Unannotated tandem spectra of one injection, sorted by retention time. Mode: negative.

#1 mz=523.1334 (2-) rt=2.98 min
- major [>20%]: 433.031 416.999 400.968 342.981 340.983 89.041
- minor [<20%]: 507.053 433.088 431.033 418.977 415.002 408.791 404.228 373.063 344.961 341.983 303.646 284.993 283.996 282.995 268.966 149.008 146.535 94.323 91.038 76.349 74.017 59.012

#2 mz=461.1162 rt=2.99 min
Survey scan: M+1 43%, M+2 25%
- major [>20%]: 371.066 339.003 281.016 89.041
- minor [<20%]: 461.116 445.085 357.014 355.034 282.996 264.984

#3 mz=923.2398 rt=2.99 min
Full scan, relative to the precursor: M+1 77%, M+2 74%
- major [>20%]: 461.117 371.065 89.041
- minor [<20%]: 873.564 445.080 362.869 281.016 77.922

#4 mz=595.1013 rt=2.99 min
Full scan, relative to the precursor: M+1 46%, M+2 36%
- major [>20%]: 505.050 415.001 89.041
- minor [<20%]: 563.496 445.086 398.971 342.963 250.790 220.752

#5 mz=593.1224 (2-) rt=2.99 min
- major [>20%]: 593.120 340.983 89.041
- minor [<20%]: 415.003 227.196 163.060 162.783 162.629 127.736 66.120 55.937 54.467

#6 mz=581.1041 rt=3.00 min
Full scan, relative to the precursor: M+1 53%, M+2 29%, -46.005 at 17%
- major [>20%]: 521.083 490.999 431.032 415.001 340.983 282.995 89.041
- minor [<20%]: 556.885 449.042 445.084 398.970 342.961 182.075

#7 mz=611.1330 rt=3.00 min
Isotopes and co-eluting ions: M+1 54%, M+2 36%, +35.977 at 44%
- major [>20%]: 521.083 431.031 415.001 340.982 89.041
- minor [<20%]: 599.399 449.041 441.817 398.971 362.405 342.962 282.996 254.255 216.021 131.055 91.927

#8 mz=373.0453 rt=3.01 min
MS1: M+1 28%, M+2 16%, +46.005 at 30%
- major [>20%]: 373.046 358.993 357.013 282.995 225.007 91.021 89.041
- minor [<20%]: 266.963 93.000 74.989 62.894 53.081

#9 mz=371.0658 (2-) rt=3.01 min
- major [>20%]: 223.028 89.041
- minor [<20%]: 281.017 225.168 149.009 145.658 136.898 132.177 124.547 106.595 99.731 65.543

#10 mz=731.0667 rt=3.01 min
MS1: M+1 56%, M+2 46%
- major [>20%]: 659.033 641.021 461.663 400.174 338.949 200.900

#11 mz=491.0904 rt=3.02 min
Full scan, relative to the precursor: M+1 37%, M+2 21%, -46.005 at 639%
- major [>20%]: 491.089 449.043 401.041 377.006 358.993 342.962 340.981 268.943
- minor [<20%]: 309.159 266.963 120.066 106.117 100.904 89.041

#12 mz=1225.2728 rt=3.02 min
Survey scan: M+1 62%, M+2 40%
- major [>20%]: 523.082 522.083 521.083 340.981
- minor [<20%]: 431.033 415.000 342.981 341.983 139.159 89.041 86.094

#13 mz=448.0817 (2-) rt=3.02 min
- major [>20%]: 448.085 358.030 89.041
- minor [<20%]: 285.995 192.231 167.521 160.067 108.949 91.038 90.045 55.901 55.469 50.059

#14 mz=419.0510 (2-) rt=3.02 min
- major [>20%]: 419.054 377.003 304.964 286.954 268.943 59.012
- minor [<20%]: 380.360 358.994 146.060 120.683 90.773 72.298 66.555 54.208

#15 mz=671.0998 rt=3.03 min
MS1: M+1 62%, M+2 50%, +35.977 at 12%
- major [>20%]: 491.000

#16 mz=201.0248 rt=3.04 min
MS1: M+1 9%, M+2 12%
- major [>20%]: 59.012
- minor [<20%]: 201.025 159.014 157.035

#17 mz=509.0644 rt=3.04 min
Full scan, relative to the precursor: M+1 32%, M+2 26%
- major [>20%]: 449.043 358.993 342.962 268.943
- minor [<20%]: 388.997 388.247 253.936 135.843 88.972

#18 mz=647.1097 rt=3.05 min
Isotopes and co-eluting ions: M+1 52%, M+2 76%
- major [>20%]: 521.083 431.033 340.983
- minor [<20%]: 201.096 89.041 83.095

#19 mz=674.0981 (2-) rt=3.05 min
- major [>20%]: 493.999 492.998 492.000 61.987
- minor [<20%]: 490.999 339.553 287.179 229.936 225.748 214.746 168.383 78.588 77.803 72.812 69.713 63.669 53.651

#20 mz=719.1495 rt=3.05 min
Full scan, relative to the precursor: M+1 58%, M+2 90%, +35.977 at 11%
- major [>20%]: 653.684 493.764 341.203 136.084 60.999

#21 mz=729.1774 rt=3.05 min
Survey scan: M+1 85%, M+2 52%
- major [>20%]: 701.050 407.422 223.028 165.039 162.862 149.008 91.021

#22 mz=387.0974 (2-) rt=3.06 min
- major [>20%]: 165.040 149.008
- minor [<20%]: 93.000 91.021 74.989

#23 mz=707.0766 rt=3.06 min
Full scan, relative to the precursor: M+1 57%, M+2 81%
- major [>20%]: 490.999
- minor [<20%]: 502.429 104.091 59.011

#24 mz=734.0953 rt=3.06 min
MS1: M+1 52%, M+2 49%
- major [>20%]: 61.987
- minor [<20%]: 139.279 129.106 95.546 74.298 64.162

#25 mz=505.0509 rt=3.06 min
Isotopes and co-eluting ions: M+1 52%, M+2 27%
- major [>20%]: 505.052 445.085 415.001 411.802 207.838 202.038 167.944 144.111 89.042

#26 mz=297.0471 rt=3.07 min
- major [>20%]: 297.047 281.016 264.984 149.008
- minor [<20%]: 282.995 223.028 93.000 89.042 74.989 57.942

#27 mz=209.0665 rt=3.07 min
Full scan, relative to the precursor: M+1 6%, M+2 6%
- major [>20%]: 149.008
- minor [<20%]: 167.019 150.988 150.008 80.049

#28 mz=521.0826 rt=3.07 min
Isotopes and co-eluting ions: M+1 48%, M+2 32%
- major [>20%]: 521.083 431.032 415.001 340.983 89.041
- minor [<20%]: 505.051 449.045 433.010 410.732 398.970 371.065 358.991 342.963 282.995 268.943 266.964 149.008

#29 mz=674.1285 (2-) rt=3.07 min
- major [>20%]: 493.998 492.998 491.999 61.987
- minor [<20%]: 491.003 310.782 242.711 140.989 117.139 90.900 81.626 76.941 69.224

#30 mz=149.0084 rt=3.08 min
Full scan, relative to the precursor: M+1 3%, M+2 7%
- major [>20%]: 149.008
- minor [<20%]: 136.972 93.000 74.989 59.966

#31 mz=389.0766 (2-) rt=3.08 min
- major [>20%]: 299.026 282.996 208.976 167.037 165.039 149.008 59.012
- minor [<20%]: 317.034 220.352 166.041 159.272 151.006 107.697 106.921 93.985 93.000 92.159 79.541 58.332 55.098 51.909 51.249

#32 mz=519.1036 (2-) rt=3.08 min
- major [>20%]: 357.015 89.041
- minor [<20%]: 530.337 410.140 384.072 340.986 315.246 208.273 190.153 97.838 85.618 57.841 55.133 53.438

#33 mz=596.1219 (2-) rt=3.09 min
- major [>20%]: 596.122 506.052 416.003 89.041
- minor [<20%]: 531.840 524.057 505.053 493.614 492.960 415.003 399.972 271.652 176.066 141.547 126.312 113.643 90.041 81.476 79.037 65.833 65.564 64.903 63.205 58.532 57.953

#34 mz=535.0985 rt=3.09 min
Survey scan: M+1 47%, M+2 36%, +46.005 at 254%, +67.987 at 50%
- major [>20%]: 535.098 89.041
- minor [<20%]: 445.087 409.142 373.009 209.946 182.194 72.087 58.056

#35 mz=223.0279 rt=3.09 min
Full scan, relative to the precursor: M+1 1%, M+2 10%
- major [>20%]: 223.028
- minor [<20%]: 206.996 149.009 93.000 74.989

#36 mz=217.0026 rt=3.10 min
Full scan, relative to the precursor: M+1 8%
- major [>20%]: 174.992 59.012
- minor [<20%]: 217.002 167.867 116.852 88.958 86.885

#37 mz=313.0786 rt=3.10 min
- major [>20%]: 91.021
- minor [<20%]: 93.000 74.989

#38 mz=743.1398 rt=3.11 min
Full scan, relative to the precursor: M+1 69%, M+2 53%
- major [>20%]: 653.090 490.999 89.041
- minor [<20%]: 593.115 565.025 563.038

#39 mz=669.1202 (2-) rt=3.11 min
- major [>20%]: 579.074 416.980 89.041
- minor [<20%]: 365.315 276.858 220.342 186.691 141.961 83.935 71.787 62.264 50.193

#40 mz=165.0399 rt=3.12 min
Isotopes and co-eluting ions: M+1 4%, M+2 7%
- major [>20%]: 149.008
- minor [<20%]: 165.040 93.000 91.021 74.989

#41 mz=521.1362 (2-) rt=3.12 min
- major [>20%]: 431.033 415.001 340.983 89.041
- minor [<20%]: 505.052 449.044 447.006 398.970 371.066 359.011 357.013 342.962 282.995 281.017 268.943 266.965 220.562 198.851 149.008 119.870 113.137 111.269 72.395 68.937 59.012

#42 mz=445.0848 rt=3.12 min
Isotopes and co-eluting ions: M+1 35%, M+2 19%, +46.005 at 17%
- major [>20%]: 445.086 355.036 89.041
- minor [<20%]: 357.014 339.002 282.993 163.854 153.020 89.067 62.997

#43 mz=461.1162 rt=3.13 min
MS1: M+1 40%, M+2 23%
- major [>20%]: 371.066 281.016 89.041
- minor [<20%]: 461.115 445.084 375.025 357.013 355.035 339.003 282.995 264.985 223.028

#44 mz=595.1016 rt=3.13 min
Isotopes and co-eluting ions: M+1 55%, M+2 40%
- major [>20%]: 505.052 415.001 89.041
- minor [<20%]: 523.063 514.730 416.994 398.970 357.015 346.678 342.958 340.981 336.863 296.879 266.964 223.026 153.157 142.027 125.049 80.996 79.063

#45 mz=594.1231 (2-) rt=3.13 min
- major [>20%]: 594.127 89.041
- minor [<20%]: 432.032 428.111 426.928 415.004 414.020 412.589 358.685 343.962 341.985 340.982 254.116 221.848 197.636 192.299 139.833 118.204 115.000 67.413 64.566 64.198 61.265

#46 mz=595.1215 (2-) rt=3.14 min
- major [>20%]: 505.052 415.001 89.041
- minor [<20%]: 595.116 555.362 523.060 472.994 433.024 423.945 398.969 357.014 342.962 341.357 340.980 266.963 223.028 220.759 91.039 81.786 75.514 71.070 62.120 57.401 53.076

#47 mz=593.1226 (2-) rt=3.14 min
- major [>20%]: 593.124 340.983 89.041
- minor [<20%]: 496.604 431.033 415.002 413.022 283.000 277.312 264.987 237.594 221.048 163.061 148.562 140.298 100.110 69.258 50.695

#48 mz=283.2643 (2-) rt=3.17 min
- major [>20%]: 223.028
- minor [<20%]: 283.265 241.039 149.009 93.000 74.989 59.012

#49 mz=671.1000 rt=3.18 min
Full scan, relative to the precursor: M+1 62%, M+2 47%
- major [>20%]: 491.000
- minor [<20%]: 89.041

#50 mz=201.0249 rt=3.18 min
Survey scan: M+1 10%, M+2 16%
- major [>20%]: 59.012
- minor [<20%]: 201.025 159.014 157.035

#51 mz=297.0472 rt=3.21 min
- major [>20%]: 297.047 264.984 149.008
- minor [<20%]: 281.015 111.935

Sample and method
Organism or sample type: Homo sapiens
Mass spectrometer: Thermo Scientific Q Exactive Orbitrap
Study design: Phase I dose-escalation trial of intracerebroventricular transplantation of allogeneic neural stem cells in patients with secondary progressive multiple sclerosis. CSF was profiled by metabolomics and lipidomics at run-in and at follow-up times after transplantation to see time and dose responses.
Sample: clinical group: secondary progressive multiple sclerosis; material: cerebrospinal fluid; method: lipidomics negative mode; time: run-in end (before transplantation); treatment: intracerebroventricular transplantation of allogeneic neural stem cells
Data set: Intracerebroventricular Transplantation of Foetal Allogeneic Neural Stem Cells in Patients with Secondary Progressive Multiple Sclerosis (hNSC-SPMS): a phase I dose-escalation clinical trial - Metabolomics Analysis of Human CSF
